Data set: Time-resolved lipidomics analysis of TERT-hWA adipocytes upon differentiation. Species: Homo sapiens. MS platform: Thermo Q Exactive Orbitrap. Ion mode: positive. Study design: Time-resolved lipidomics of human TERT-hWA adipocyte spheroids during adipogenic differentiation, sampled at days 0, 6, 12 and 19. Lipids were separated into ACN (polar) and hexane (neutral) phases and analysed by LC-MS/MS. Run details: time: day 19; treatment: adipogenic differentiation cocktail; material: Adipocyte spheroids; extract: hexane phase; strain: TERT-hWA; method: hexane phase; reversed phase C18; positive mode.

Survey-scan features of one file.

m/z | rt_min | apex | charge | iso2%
372.066 | 19.97 | 9.7e4 | - | -
416.373 | 19.97 | 9.4e4 | - | -
587.549 | 19.97 | 9.2e4 | - | -
351.099 | 19.97 | 9.1e4 | - | -
548.829 | 19.97 | 8.8e4 | - | -
616.815 | 19.97 | 8.7e4 | - | -
322.186 | 19.97 | 8.2e4 | - | -
350.987 | 19.97 | 7.0e4 | - | -
446.888 | 19.97 | 6.8e4 | - | -
465.377 | 19.97 | 6.2e4 | - | -
478.178 | 19.97 | 6.1e4 | - | -
634.877 | 20.02 | 2.7e5 | - | -
284.910 | 20.02 | 2.1e5 | - | -
422.882 | 20.02 | 1.8e5 | - | -
342.869 | 20.02 | 1.6e5 | - | -
480.841 | 20.02 | 1.2e5 | - | -
614.819 | 20.02 | 1.2e5 | - | -
428.199 | 20.02 | 8.9e4 | - | -
641.839 | 20.02 | 6.7e4 | - | -
567.322 | 20.02 | 6.5e4 | - | -
284.993 | 20.02 | 6.4e4 | - | -
310.913 | 20.02 | 5.9e4 | - | -
355.282 | 20.02 | 5.0e4 | - | -
945.732 | 20.06 | 2.9e5 | 1 | -
351.243 | 20.06 | 1.2e5 | - | -
953.836 | 20.06 | 1.1e5 | - | -
332.279 | 20.06 | 8.8e4 | - | -
299.258 | 20.06 | 7.0e4 | - | -
366.264 | 20.06 | 6.6e4 | - | -
684.804 | 20.06 | 6.5e4 | - | -
269.136 | 20.06 | 6.2e4 | - | -
479.393 | 20.06 | 5.5e4 | - | -
270.978 | 20.06 | 5.4e4 | - | -
546.831 | 20.11 | 1.4e5 | - | -
311.929 | 20.11 | 1.4e5 | - | -
787.679 | 20.11 | 1.1e5 | - | -
400.297 | 20.11 | 6.3e4 | - | -
251.128 | 20.11 | 5.9e4 | - | -
408.917 | 20.11 | 5.8e4 | - | -
331.223 | 20.11 | 5.5e4 | - | -
276.878 | 20.11 | 5.4e4 | - | -
930.848 | 20.15 | 2.9e5 | 1 | -
916.834 | 20.15 | 2.3e5 | 1 | -
493.408 | 20.15 | 1.3e5 | - | -
937.701 | 20.15 | 1.1e5 | - | -
1015.715 | 20.15 | 9.7e4 | - | -
386.152 | 20.15 | 9.7e4 | - | -
990.871 | 20.15 | 9.2e4 | - | -
368.425 | 20.15 | 6.2e4 | - | -
886.785 | 20.20 | 2.8e5 | 1 | -
322.222 | 20.20 | 6.1e4 | - | -
268.175 | 20.24 | 5.6e4 | - | -
1047.658 | 20.29 | 2.0e5 | 1 | 71
979.669 | 20.29 | 1.8e5 | - | -
853.810 | 20.29 | 1.3e5 | - | -
918.812 | 20.29 | 1.0e5 | - | -
272.222 | 20.29 | 9.3e4 | - | -
422.290 | 20.29 | 8.8e4 | - | -
434.781 | 20.29 | 6.1e4 | - | -
562.366 | 20.33 | 2.4e5 | - | -
1125.674 | 20.33 | 2.2e5 | 1 | -
309.227 | 20.33 | 1.7e5 | - | -
665.461 | 20.33 | 1.3e5 | - | -
377.326 | 20.33 | 1.2e5 | - | -
295.227 | 20.33 | 1.2e5 | - | -
912.801 | 20.33 | 1.1e5 | - | -
409.372 | 20.33 | 9.2e4 | - | -
462.147 | 20.33 | 8.5e4 | - | -
938.704 | 20.37 | 2.8e5 | 1 | 32
314.269 | 20.37 | 2.2e5 | - | -
255.196 | 20.37 | 1.2e5 | - | -
399.250 | 20.37 | 9.1e4 | - | -
256.850 | 20.37 | 9.0e4 | - | -
453.398 | 20.37 | 9.0e4 | - | -
273.139 | 20.37 | 8.6e4 | - | -
513.419 | 20.37 | 8.4e4 | - | -
646.459 | 20.37 | 6.2e4 | - | -
857.828 | 20.42 | 1.9e5 | - | -
385.775 | 20.42 | 9.4e4 | - | -
547.472 | 20.42 | 8.7e4 | - | -
400.233 | 20.42 | 7.9e4 | - | -
308.280 | 20.46 | 2.6e5 | - | -
980.675 | 20.46 | 1.3e5 | - | -
312.238 | 20.46 | 5.2e4 | - | -
395.357 | 20.51 | 1.3e5 | - | -
319.284 | 20.51 | 7.9e4 | - | -
613.182 | 20.51 | 6.5e4 | - | -
953.655 | 20.56 | 2.2e5 | 1 | -
1099.661 | 20.56 | 2.1e5 | 1 | -
293.197 | 20.56 | 1.7e5 | - | -
1021.640 | 20.56 | 1.6e5 | - | -
333.300 | 20.56 | 1.2e5 | - | -
253.216 | 20.56 | 1.2e5 | - | -
1089.632 | 20.56 | 1.1e5 | - | -
862.743 | 20.56 | 1.0e5 | - | -
295.211 | 20.56 | 8.7e4 | - | -
355.289 | 20.56 | 8.2e4 | - | -
283.226 | 20.56 | 6.6e4 | - | -
448.351 | 20.56 | 6.5e4 | - | -
827.629 | 20.60 | 1.4e5 | - | -
961.804 | 20.60 | 1.1e5 | - | -
827.790 | 20.60 | 9.1e4 | - | -
381.341 | 20.60 | 8.1e4 | - | -
379.252 | 20.60 | 5.8e4 | - | -
823.017 | 20.64 | 2.1e5 | - | -
614.484 | 20.64 | 1.9e5 | - | -
583.378 | 20.64 | 1.2e5 | - | -
796.817 | 20.69 | 2.7e5 | - | -
584.525 | 20.73 | 1.8e5 | - | -
313.274 | 20.73 | 1.4e5 | - | -
610.541 | 20.73 | 9.4e4 | - | -
560.424 | 20.73 | 8.9e4 | - | -
894.759 | 20.73 | 7.3e4 | - | -
646.460 | 20.78 | 7.3e4 | - | -
272.259 | 20.78 | 6.8e4 | - | -
811.716 | 20.82 | 1.1e5 | - | -
952.831 | 20.82 | 8.6e4 | - | -
954.845 | 20.82 | 6.7e4 | - | -
499.905 | 20.82 | 6.1e4 | - | -
326.269 | 20.82 | 5.3e4 | - | -
402.358 | 20.82 | 4.8e4 | - | -
883.715 | 20.87 | 2.1e5 | 1 | -
812.761 | 20.87 | 1.0e5 | - | -
947.746 | 20.87 | 9.2e4 | - | -
893.759 | 20.87 | 9.0e4 | - | -
317.305 | 20.87 | 4.7e4 | - | -
770.852 | 20.91 | 1.4e5 | - | -
548.828 | 20.91 | 9.2e4 | - | -
378.901 | 20.91 | 7.7e4 | - | -
446.888 | 20.91 | 6.7e4 | - | -
567.322 | 20.91 | 6.1e4 | - | -
368.425 | 20.91 | 5.8e4 | - | -
800.683 | 20.95 | 2.0e5 | - | -
815.710 | 20.95 | 1.9e5 | 1 | -
780.744 | 20.95 | 8.2e4 | - | -
350.987 | 20.95 | 7.1e4 | - | -
310.913 | 20.95 | 5.6e4 | - | -
851.712 | 21.00 | 2.3e5 | - | -
921.732 | 21.00 | 1.5e5 | - | -
286.238 | 21.00 | 1.0e5 | - | -
450.358 | 21.00 | 7.2e4 | - | -
468.815 | 21.00 | 6.4e4 | - | -
752.791 | 21.00 | 6.2e4 | - | -
470.812 | 21.00 | 6.1e4 | - | -
427.847 | 21.00 | 5.9e4 | - | -
264.928 | 21.00 | 5.8e4 | - | -
857.700 | 21.04 | 2.4e5 | 1 | -
358.201 | 21.04 | 1.8e5 | - | -
351.099 | 21.04 | 1.0e5 | - | -
651.867 | 21.04 | 7.8e4 | - | -
374.063 | 21.04 | 7.7e4 | - | -
271.115 | 21.04 | 6.2e4 | - | -
818.781 | 21.04 | 5.8e4 | - | -
414.183 | 21.04 | 5.7e4 | - | -
406.280 | 21.04 | 5.7e4 | - | -
569.433 | 21.09 | 2.3e5 | - | -
841.668 | 21.09 | 2.1e5 | 1 | -
429.240 | 21.09 | 2.1e5 | 1 | -
255.059 | 21.09 | 1.9e5 | - | -
393.298 | 21.09 | 1.2e5 | - | -
685.436 | 21.09 | 1.1e5 | - | -
372.066 | 21.09 | 9.0e4 | - | -
708.512 | 21.09 | 8.8e4 | - | -
815.654 | 21.09 | 8.6e4 | - | -
416.374 | 21.09 | 8.4e4 | - | -
469.329 | 21.09 | 8.3e4 | - | -
358.250 | 21.09 | 7.2e4 | - | -
481.284 | 21.09 | 6.9e4 | - | -
536.803 | 21.09 | 6.3e4 | - | -
330.220 | 21.14 | 2.8e5 | - | -
624.848 | 21.14 | 2.7e5 | - | -
553.460 | 21.14 | 1.6e5 | - | -
986.912 | 21.14 | 1.1e5 | 1 | -
682.807 | 21.14 | 1.1e5 | - | -
317.115 | 21.14 | 9.9e4 | - | -
573.850 | 21.14 | 9.1e4 | - | -
587.549 | 21.14 | 8.9e4 | - | -
626.845 | 21.14 | 8.8e4 | - | -
828.809 | 21.14 | 8.5e4 | - | -
709.826 | 21.14 | 7.3e4 | - | -
348.990 | 21.14 | 7.1e4 | - | -
276.878 | 21.14 | 7.1e4 | - | -
719.854 | 21.14 | 5.7e4 | - | -
933.788 | 21.18 | 1.0e5 | - | -
914.816 | 21.18 | 9.5e4 | - | -
431.918 | 21.18 | 7.9e4 | - | -
260.194 | 21.18 | 7.1e4 | - | -
299.147 | 21.18 | 6.5e4 | - | -
359.205 | 21.18 | 6.5e4 | - | -
958.880 | 21.18 | 6.5e4 | - | -
929.836 | 21.27 | 2.1e5 | - | -
322.186 | 21.27 | 7.8e4 | - | -
328.248 | 21.27 | 5.8e4 | - | -
257.099 | 21.27 | 5.3e4 | - | -
357.147 | 21.27 | 5.0e4 | - | -
939.714 | 21.32 | 3.0e5 | 1 | 46
881.845 | 21.32 | 1.2e5 | 1 | -
1075.686 | 21.32 | 9.6e4 | - | -
1015.852 | 21.32 | 8.2e4 | - | -
882.831 | 21.32 | 6.9e4 | - | -
330.300 | 21.32 | 6.1e4 | - | -
769.711 | 21.32 | 5.5e4 | - | -
1017.732 | 21.36 | 2.2e5 | 1 | -
992.886 | 21.36 | 1.9e5 | 1 | -
1085.719 | 21.36 | 1.9e5 | - | -
859.774 | 21.36 | 1.7e5 | 1 | -
966.734 | 21.36 | 1.3e5 | - | -
917.833 | 21.36 | 1.1e5 | - | -
1007.704 | 21.36 | 1.1e5 | 1 | -
1153.702 | 21.36 | 9.0e4 | - | -
694.833 | 21.36 | 7.0e4 | - | -
273.139 | 21.36 | 7.0e4 | - | -
293.210 | 21.36 | 6.1e4 | - | -
478.178 | 21.36 | 6.0e4 | - | -
364.342 | 21.40 | 2.1e5 | - | -
483.409 | 21.40 | 1.5e5 | - | -
352.306 | 21.40 | 9.0e4 | - | -
760.222 | 21.40 | 9.0e4 | - | -
832.777 | 21.40 | 8.7e4 | - | -
557.445 | 21.40 | 5.5e4 | - | -
516.426 | 21.40 | 5.5e4 | - | -
268.212 | 21.45 | 1.8e5 | - | -
355.288 | 21.45 | 6.5e4 | - | -
384.347 | 21.45 | 5.9e4 | - | -
262.165 | 21.45 | 5.6e4 | - | -
312.253 | 21.45 | 5.5e4 | - | -
278.131 | 21.45 | 5.2e4 | - | -
252.189 | 21.49 | 1.4e5 | - | -
319.284 | 21.49 | 6.1e4 | - | -
288.180 | 21.49 | 6.0e4 | - | -
954.837 | 21.54 | 1.4e5 | 1 | -
916.832 | 21.54 | 1.4e5 | - | -
256.176 | 21.54 | 8.6e4 | - | -
1076.691 | 21.54 | 7.1e4 | - | -
286.201 | 21.54 | 6.6e4 | - | -
594.602 | 21.54 | 6.3e4 | - | -
368.292 | 21.54 | 5.9e4 | - | -
379.252 | 21.54 | 5.8e4 | - | -
464.292 | 21.54 | 5.6e4 | - | -
991.715 | 21.58 | 2.8e5 | 1 | -
833.760 | 21.58 | 2.6e5 | - | -
966.869 | 21.58 | 2.2e5 | 1 | -
1059.703 | 21.58 | 2.0e5 | 1 | -
981.689 | 21.58 | 1.1e5 | - | -
1127.691 | 21.58 | 1.1e5 | 1 | -
1049.674 | 21.58 | 1.1e5 | - | -
989.834 | 21.58 | 1.1e5 | - | -
313.366 | 21.63 | 1.7e5 | - | -
855.654 | 21.63 | 1.5e5 | 1 | -
855.673 | 21.63 | 9.3e4 | - | -
838.839 | 21.63 | 7.4e4 | - | -
272.222 | 21.63 | 5.2e4 | - | -
406.280 | 21.71 | 5.1e4 | - | -
869.757 | 21.76 | 2.4e5 | - | -
762.820 | 21.76 | 5.2e4 | - | -
834.792 | 21.80 | 2.0e5 | 1 | -
760.823 | 21.80 | 1.4e5 | - | -
887.684 | 21.80 | 1.0e5 | - | -
839.747 | 21.80 | 6.8e4 | - | -
355.281 | 21.80 | 5.7e4 | - | -
332.331 | 21.80 | 5.1e4 | - | -
824.706 | 21.85 | 1.9e5 | - | -
895.773 | 21.85 | 1.4e5 | 1 | -
963.819 | 21.85 | 9.4e4 | - | -
965.700 | 21.85 | 8.6e4 | - | -
359.205 | 21.85 | 5.9e4 | - | -
274.165 | 21.85 | 5.2e4 | - | -
719.855 | 21.89 | 7.4e4 | - | -
414.184 | 21.89 | 7.3e4 | - | -
583.880 | 21.94 | 1.5e5 | - | -
389.346 | 21.94 | 5.2e4 | - | -
843.742 | 21.98 | 1.6e5 | 1 | -
488.956 | 21.98 | 5.8e4 | - | -
422.290 | 21.98 | 5.0e4 | - | -
808.779 | 22.02 | 1.9e5 | 1 | -
813.732 | 22.02 | 1.3e5 | - | -
325.221 | 22.02 | 6.4e4 | - | -
264.929 | 22.02 | 5.8e4 | - | -
369.298 | 22.02 | 4.4e4 | - | -
869.700 | 22.07 | 2.7e5 | - | -
870.760 | 22.07 | 1.5e5 | - | -
951.780 | 22.07 | 7.9e4 | - | -
841.668 | 22.07 | 6.7e4 | - | -
368.265 | 22.07 | 4.9e4 | - | -
276.217 | 22.07 | 4.9e4 | - | -
843.685 | 22.11 | 2.1e5 | 1 | -
271.227 | 22.11 | 7.5e4 | - | -
465.378 | 22.11 | 6.6e4 | - | -
355.289 | 22.11 | 5.6e4 | - | -
356.389 | 22.11 | 5.2e4 | - | -
385.292 | 22.11 | 4.8e4 | - | -
956.866 | 22.16 | 8.7e4 | 1 | -
285.131 | 22.16 | 4.8e4 | - | -
563.822 | 22.21 | 5.2e4 | - | -
932.861 | 22.25 | 2.6e5 | - | -
422.882 | 22.25 | 2.1e5 | - | -
818.782 | 22.30 | 6.4e4 | - | -
606.788 | 22.30 | 5.2e4 | - | -
830.805 | 22.30 | 5.0e4 | - | -
750.794 | 22.34 | 9.3e4 | - | -
536.804 | 22.34 | 6.1e4 | - | -
560.522 | 22.34 | 5.4e4 | - | -
696.608 | 22.39 | 1.1e5 | - | -
288.181 | 22.39 | 5.6e4 | - | -
516.427 | 22.39 | 5.0e4 | - | -
464.374 | 22.43 | 1.7e5 | - | -
371.163 | 22.43 | 5.5e4 | - | -
310.913 | 22.43 | 5.2e4 | - | -
752.792 | 22.48 | 5.7e4 | - | -
291.194 | 22.48 | 5.1e4 | - | -
319.284 | 22.48 | 4.8e4 | - | -
432.281 | 22.48 | 4.7e4 | - | -
499.906 | 22.52 | 5.8e4 | - | -
520.437 | 22.52 | 5.2e4 | - | -
962.912 | 22.57 | 1.7e5 | 1 | -
951.760 | 22.57 | 8.7e4 | - | -
261.131 | 22.57 | 7.9e4 | - | -
948.897 | 22.57 | 7.5e4 | - | -
920.865 | 22.57 | 7.0e4 | - | -
684.804 | 22.57 | 7.0e4 | - | -
355.282 | 22.57 | 5.9e4 | - | -
777.814 | 22.57 | 5.1e4 | - | -
892.834 | 22.61 | 1.1e5 | - | -
332.332 | 22.61 | 5.1e4 | - | -
558.858 | 22.66 | 1.1e5 | - | -
666.688 | 22.66 | 4.4e4 | - | -
504.848 | 22.70 | 5.2e4 | - | -
381.341 | 22.75 | 5.5e4 | - | -
413.324 | 22.75 | 4.5e4 | - | -
271.190 | 22.79 | 4.6e4 | - | -
936.897 | 22.84 | 6.4e4 | - | -
751.564 | 22.89 | 5.0e4 | - | -
958.882 | 22.93 | 2.5e5 | 1 | 31
963.837 | 22.93 | 1.7e5 | 1 | -
548.829 | 22.93 | 1.1e5 | - | -
828.811 | 22.93 | 9.3e4 | - | -
651.868 | 22.93 | 7.4e4 | - | -
866.818 | 22.93 | 7.1e4 | - | -
358.251 | 22.93 | 6.3e4 | - | -
446.888 | 23.02 | 6.4e4 | - | -
841.763 | 23.02 | 6.0e4 | - | -
434.781 | 23.07 | 5.1e4 | - | -
402.358 | 23.07 | 4.7e4 | - | -
429.844 | 23.07 | 4.5e4 | - | -
447.905 | 23.12 | 2.2e5 | - | -
614.819 | 23.12 | 1.4e5 | - | -
953.795 | 23.12 | 1.1e5 | 1 | -
372.137 | 23.12 | 4.8e4 | - | -
355.289 | 23.21 | 5.4e4 | - | -
336.202 | 23.21 | 4.3e4 | - | -
278.132 | 23.25 | 4.7e4 | - | -
389.254 | 23.25 | 4.2e4 | - | -
576.536 | 23.30 | 1.9e5 | 1 | -
573.851 | 23.30 | 1.0e5 | - | -
335.256 | 23.30 | 4.7e4 | - | -
338.232 | 23.34 | 5.2e4 | - | -
356.389 | 23.34 | 4.8e4 | - | -
278.270 | 23.34 | 4.2e4 | - | -
832.242 | 23.34 | 4.1e4 | - | -
271.189 | 23.34 | 3.9e4 | - | -
490.870 | 23.39 | 1.5e5 | - | -
420.969 | 23.39 | 6.7e4 | - | -
283.176 | 23.39 | 5.2e4 | - | -
317.194 | 23.39 | 4.3e4 | - | -
571.435 | 23.43 | 5.6e4 | - | -
631.810 | 23.43 | 5.2e4 | - | -
674.776 | 23.43 | 4.7e4 | - | -
762.821 | 23.43 | 4.5e4 | - | -
430.244 | 23.48 | 1.1e5 | - | -
332.280 | 23.48 | 7.8e4 | - | -
896.800 | 23.48 | 5.7e4 | - | -
616.816 | 23.52 | 9.2e4 | - | -
588.553 | 23.52 | 5.7e4 | - | -
368.265 | 23.52 | 4.9e4 | - | -
287.962 | 23.52 | 4.3e4 | - | -
927.779 | 23.57 | 8.0e4 | - | -
538.801 | 23.57 | 6.1e4 | - | -
361.856 | 23.57 | 4.0e4 | - | -
320.244 | 23.57 | 4.0e4 | - | -
497.831 | 23.61 | 3.9e4 | - | -
570.437 | 23.70 | 2.1e5 | - | -
305.172 | 23.75 | 5.2e4 | - | -
641.839 | 23.79 | 9.0e4 | - | -
991.868 | 23.79 | 8.5e4 | 1 | -
310.200 | 23.79 | 3.9e4 | - | -
880.834 | 23.84 | 2.5e5 | 1 | -
885.790 | 23.84 | 1.9e5 | 1 | -
986.913 | 23.84 | 1.2e5 | 1 | -
434.781 | 23.84 | 5.4e4 | - | -
281.211 | 23.84 | 4.1e4 | - | -
363.311 | 23.84 | 3.8e4 | - | -
672.778 | 23.88 | 4.7e4 | - | -
702.537 | 23.88 | 4.7e4 | - | -
504.347 | 23.93 | 4.2e4 | - | -
283.116 | 23.93 | 3.9e4 | - | -
349.237 | 23.93 | 3.6e4 | - | -
981.825 | 23.97 | 6.1e4 | - | -
563.822 | 23.97 | 6.0e4 | - | -
352.234 | 23.97 | 4.7e4 | - | -
378.213 | 23.97 | 4.7e4 | - | -
